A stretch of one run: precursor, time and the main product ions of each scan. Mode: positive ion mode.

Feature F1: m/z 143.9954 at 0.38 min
84.9591 100
102.9720 20
79.0529 17
99.0009 10
120.8997 10
120.9834 10
125.0075 10
102.0771 9
119.0324 6
98.0608 5
125.0587 4

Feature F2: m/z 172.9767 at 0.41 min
84.9585 100
115.9727 37
123.9442 27
154.9598 23
128.9496 20
154.9348 17
115.9529 14
90.9041 14
118.9176 13
102.9703 13
113.9590 12
131.9738 12
151.9641 12
133.9877 11
130.9793 10
118.9416 9
82.0571 9
137.9330 9
167.9705 9
120.9787 7
114.9694 7
136.9301 7
158.0614 7
107.9520 4

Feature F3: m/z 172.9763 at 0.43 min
84.9590 100
118.9176 26
114.9733 24
102.9686 23
105.9341 21
146.9574 21
90.9014 20
97.9673 18
108.9693 18
131.9581 17
132.0043 17
82.0112 16
156.9171 16
128.9509 15
118.9397 15
122.0192 14
104.9985 13
144.0507 13
154.9633 13
118.9589 13
121.0107 13
86.9909 12
145.0320 12
75.0233 12
120.9793 12
143.9995 12
98.9987 11
162.9667 11

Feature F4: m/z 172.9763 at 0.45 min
84.9580 100
150.0141 16
136.9494 15
136.9275 14
90.9452 13
85.9617 11
102.9681 11
106.9597 9
115.9794 9
131.9698 9
119.9487 9
141.9312 9
99.0064 8
108.9581 8
79.9567 8
104.0089 8
105.9331 8
126.9867 8
86.9535 7
103.9585 7
113.9650 7
155.0649 7
107.9467 7
154.9616 7
162.0094 7
88.9415 7
114.9626 5
118.9063 5

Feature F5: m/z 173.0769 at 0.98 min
84.9581 100
102.9695 27
122.0162 14
117.0113 12
107.9512 11
85.0268 10
120.9815 10
81.0673 9
153.9185 9
131.9277 7
78.9970 7
125.9542 6
173.0775 5

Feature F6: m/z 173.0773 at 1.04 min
84.9581 100
102.9689 45
84.9239 22
86.9576 20
80.9948 17
92.8995 15
120.9785 14
114.9785 14
166.9985 14
112.0472 13
126.9977 13
109.9876 12
161.0125 11
122.9740 10
164.9749 10
149.9591 10
116.8801 7
146.9592 6
118.9404 5

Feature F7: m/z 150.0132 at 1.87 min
84.9582 100
102.9720 35
97.0080 28
122.9682 28
122.0222 27
123.0175 24
126.9373 23
81.0356 20
92.0128 19
109.0662 17
147.9806 17
125.9571 16
107.0739 16
106.0228 15
117.0127 13
80.9923 10
108.9577 10
98.9956 5

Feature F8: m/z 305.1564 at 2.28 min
305.1547 100
123.0832 21
97.0638 18
157.0891 15
91.0510 15
160.1175 14
194.1603 14
127.0353 13
136.0359 13
202.1687 13
210.0957 12
105.0690 12
125.0001 12
122.0657 12
247.0925 11
303.1649 11
149.1360 11
173.1218 11
139.0459 11
97.0042 10
115.0785 10
182.0827 10
200.0333 10
87.0426 10
109.1020 10
113.0620 10
125.0591 10
167.9927 10

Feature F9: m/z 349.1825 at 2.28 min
349.1837 100
269.0974 14
86.0924 12
121.0825 9
81.0678 9
347.1227 8
122.0963 7
347.1714 6
134.0977 6
112.0862 5
168.0833 5
121.0248 5
161.1359 5
113.0702 5
123.0762 5
172.1081 5
93.0667 5
107.0470 5
99.0415 5
120.0546 5
228.0965 5
347.2119 5
111.0414 4
112.9787 4
184.0553 4
185.0738 4
116.0142 4
313.2078 4

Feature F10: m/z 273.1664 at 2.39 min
273.1676 100
81.0692 33
111.0430 23
123.1160 23
91.0525 22
97.0631 21
123.0781 19
119.0862 13
79.0523 12
121.0992 12
139.1148 11
83.0455 10
99.0426 10
129.0662 9
167.1057 8
93.0665 8
111.0804 8
109.0603 8
239.1296 8
177.1276 7
131.0841 7
120.1207 7
185.0983 7
193.1217 6
154.1030 6
190.1280 6
120.0543 6
137.0976 6

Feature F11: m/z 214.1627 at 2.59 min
79.0205 100
95.0836 48
93.0363 31
75.0243 27
77.0037 26
191.1444 25
117.0713 24
81.0684 23
155.1251 18
150.9908 16
123.0835 15
101.0646 14
120.0630 14
147.0969 12
97.0462 12
125.0005 12
95.0142 12
105.0679 12
97.0323 11
141.0648 11
111.0523 11
146.1046 11
91.0526 10
99.0626 10
125.0543 10
173.1463 10
177.1280 10
80.0165 9

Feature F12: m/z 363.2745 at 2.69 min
171.0133 100
155.0177 40
153.0028 27
137.0091 25
75.0242 13
156.9986 12
121.0127 8
139.0209 7
81.0674 7
107.0852 7
138.0061 6
123.0797 6
251.1465 6
138.9897 6
173.0136 6
172.0151 5
172.9932 5
93.0375 5
122.9907 5
95.0833 5
233.1372 4
189.0238 4
361.2758 4
109.0992 4
119.9941 4
154.0052 4
361.2049 4
93.0692 3

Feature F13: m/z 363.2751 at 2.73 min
171.0131 100
155.0180 49
137.0073 39
156.9970 25
153.0029 20
121.0149 17
93.0337 16
84.0814 9
139.0225 8
79.0196 7
154.0007 7
173.0060 6
191.1457 6
173.1331 6
172.0117 6
139.0039 6
118.9987 5
363.2783 5
138.9883 5
97.0625 5
123.0828 5
172.1171 5
105.0689 5
131.0837 5
117.0721 5
75.0253 5
233.1423 4
147.0774 4

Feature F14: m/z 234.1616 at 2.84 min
234.1623 100
198.1856 14
180.1714 12
81.0692 12
97.0999 11
79.0548 11
125.0975 11
135.1154 11
139.1461 10
86.0573 10
98.0649 10
109.1021 10
163.1495 10
203.0823 10
83.0870 9
156.1701 9
114.0910 8
116.1072 8
181.1490 8
190.1321 8
83.0474 8
85.0999 7
105.0681 7
157.0101 7
199.1907 6

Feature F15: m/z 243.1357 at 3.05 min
243.1379 100
120.0267 19
241.1146 19
147.0317 16
114.0151 10
91.0532 5

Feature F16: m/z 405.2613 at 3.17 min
405.2611 100
403.2814 37
112.1078 28
131.0788 25
184.0704 23
277.1773 18
343.2160 15
85.0641 14
111.0506 13
157.0995 11
87.0996 11
95.0841 11
137.0970 10
105.0656 10
133.0651 10
333.1963 10
291.0245 9
381.7375 9
245.1397 8
143.0842 8
230.9626 8
97.0776 8
105.0462 8
149.0934 8
167.0800 8
305.1219 8
129.1018 7
137.0568 7

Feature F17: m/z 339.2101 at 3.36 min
227.0829 100
283.1455 63
149.0609 29
85.0279 23
91.0560 21
123.1179 20
339.2057 18
140.9911 18
205.9341 18
190.0329 16
172.1757 16
187.8891 16
285.1218 14
161.9220 13
123.0779 13
151.0446 13
228.0836 13
284.1606 12
137.0942 12
145.0962 11
240.2572 10
129.0647 10
179.0659 10
99.0444 9
222.9637 9
223.1861 8
135.0804 7
201.1627 6

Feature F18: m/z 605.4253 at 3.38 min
184.0728 100
86.0953 35
124.9997 21
605.4261 8
185.0750 4
98.9831 3
81.0697 3

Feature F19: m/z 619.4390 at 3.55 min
619.4390 100
184.0723 29
86.0960 6
95.0847 6
124.9984 5
185.0789 3
81.0689 3
110.0598 3
83.0523 2
133.0851 2
439.3547 2
91.0516 2
143.0194 2
190.9620 2
485.3446 2
105.0691 2
339.3011 2
419.3329 2
617.3879 2
96.0888 2
186.0786 2
617.4338 2
98.9820 1
109.0625 1
273.9069 1
415.2720 1
616.4315 1
81.0329 1

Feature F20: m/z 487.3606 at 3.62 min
487.3603 100
86.0955 10
95.0836 8
81.0692 7
305.1543 7
93.0680 6
443.1924 5
184.0761 5
401.2763 5
111.0770 5
186.0904 5
97.0501 4
123.0732 4
395.1685 4
113.0593 4
187.0468 4
98.9845 4
124.0579 4
202.1320 4
173.0553 4
213.1326 4
315.2265 4
123.0518 4
185.0753 4
395.3175 4
389.2566 4
125.0833 3
326.9171 3

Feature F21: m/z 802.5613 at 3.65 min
184.0729 100
86.0954 18
124.9995 15
603.5350 9
185.0765 5
102.0534 4
604.5455 4
95.0849 2
97.1017 2

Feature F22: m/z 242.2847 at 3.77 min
242.2859 100
84.9628 21
111.0348 16
116.0612 13
130.1225 5

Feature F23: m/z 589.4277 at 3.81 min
589.4315 100
449.3651 20
81.0671 19
109.1002 19
95.0815 18
124.9999 17
184.0693 16
95.0477 13
86.1002 13
135.1123 9
123.1209 9
185.1304 9
144.0961 8
263.7764 7
136.0612 7
141.0638 7
105.0453 7
200.1409 7
448.3878 7
107.0470 7
426.3089 7
121.0667 6
122.0631 6
123.0578 6
240.2351 6
330.9116 6
586.3576 6
178.0869 6

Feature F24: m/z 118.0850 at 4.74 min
118.0859 100
76.9328 60
94.9413 44
91.0525 22
104.9371 16
112.9457 13
92.9431 5

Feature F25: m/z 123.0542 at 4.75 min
123.0564 100
80.0485 83
96.0450 31
78.0310 11
98.9422 5

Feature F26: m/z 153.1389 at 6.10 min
153.1395 100
110.0704 14
123.0886 14
112.0614 13
135.0890 13
133.9752 8
136.0900 7
111.0661 5
125.1088 5

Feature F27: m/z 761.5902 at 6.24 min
184.0726 100
86.0960 20
124.9982 16
185.0750 6
81.0695 4
617.5834 3
95.0840 3
83.0852 3
605.5504 3
98.9825 2
619.5644 2
368.3238 2

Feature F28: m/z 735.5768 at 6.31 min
184.0724 100
86.0957 21
124.9987 21
591.5700 6
185.0767 5
340.2941 5
339.2893 4
368.3208 4
81.0697 4
83.0841 4
95.0840 3
98.9826 3
79.0544 3
121.0991 3
367.3170 3
592.5748 3
109.0999 3
369.3245 2
85.0998 2
107.0849 2

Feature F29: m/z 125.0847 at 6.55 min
125.0828 100
83.0599 22
84.0620 17
107.0586 9

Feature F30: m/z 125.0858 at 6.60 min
125.0873 100
80.0486 93
97.0458 53
83.0597 49
84.0469 45
84.0626 33
107.0599 32
96.0566 28
97.0760 22
96.0423 21
81.0521 18
82.0934 14

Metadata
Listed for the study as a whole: Mus musculus, Trypanosoma cruzi
Acquired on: maXis
Project: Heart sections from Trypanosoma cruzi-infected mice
